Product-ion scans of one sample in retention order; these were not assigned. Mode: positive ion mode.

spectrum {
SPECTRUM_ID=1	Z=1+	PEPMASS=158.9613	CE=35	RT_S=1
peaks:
128.951 [73]
118.007 [83]
117.071 [726]
116.083 [94]
115.016 [159]
107.038 [182]
98.108 [45]
97.062 [999]
}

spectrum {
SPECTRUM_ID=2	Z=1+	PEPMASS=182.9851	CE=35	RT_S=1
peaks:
142.092 [999]
}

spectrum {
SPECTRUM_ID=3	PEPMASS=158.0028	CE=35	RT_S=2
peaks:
117.059 [999]
107.055 [262]
}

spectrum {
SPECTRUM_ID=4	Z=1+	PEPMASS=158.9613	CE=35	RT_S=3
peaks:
129.072 [76]
118.062 [63]
117.052 [722]
116.075 [168]
115.077 [169]
107.124 [183]
98.081 [47]
97.042 [999]
}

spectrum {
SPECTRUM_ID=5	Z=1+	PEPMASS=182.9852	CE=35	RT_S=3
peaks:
142.005 [999]
}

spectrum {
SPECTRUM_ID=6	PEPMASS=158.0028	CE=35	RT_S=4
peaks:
117.063 [999]
107.080 [255]
}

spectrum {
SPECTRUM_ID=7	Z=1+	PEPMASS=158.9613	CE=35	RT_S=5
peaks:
128.956 [80]
118.010 [73]
117.061 [687]
116.159 [145]
115.016 [157]
107.050 [172]
98.079 [42]
97.071 [999]
}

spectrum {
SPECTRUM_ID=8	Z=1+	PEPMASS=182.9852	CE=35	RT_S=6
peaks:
141.995 [999]
}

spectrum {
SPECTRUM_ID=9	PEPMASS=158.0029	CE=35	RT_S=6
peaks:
117.071 [999]
107.064 [216]
}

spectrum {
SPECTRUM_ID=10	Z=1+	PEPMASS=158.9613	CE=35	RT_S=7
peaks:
128.955 [82]
118.027 [79]
117.056 [716]
116.109 [112]
115.031 [174]
107.047 [187]
98.083 [49]
97.030 [999]
}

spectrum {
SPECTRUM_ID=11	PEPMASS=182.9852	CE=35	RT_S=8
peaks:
141.978 [999]
}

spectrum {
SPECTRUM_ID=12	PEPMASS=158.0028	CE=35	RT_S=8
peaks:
117.023 [999]
107.032 [259]
}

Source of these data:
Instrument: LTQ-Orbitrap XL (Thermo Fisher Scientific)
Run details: a blank or control run
Data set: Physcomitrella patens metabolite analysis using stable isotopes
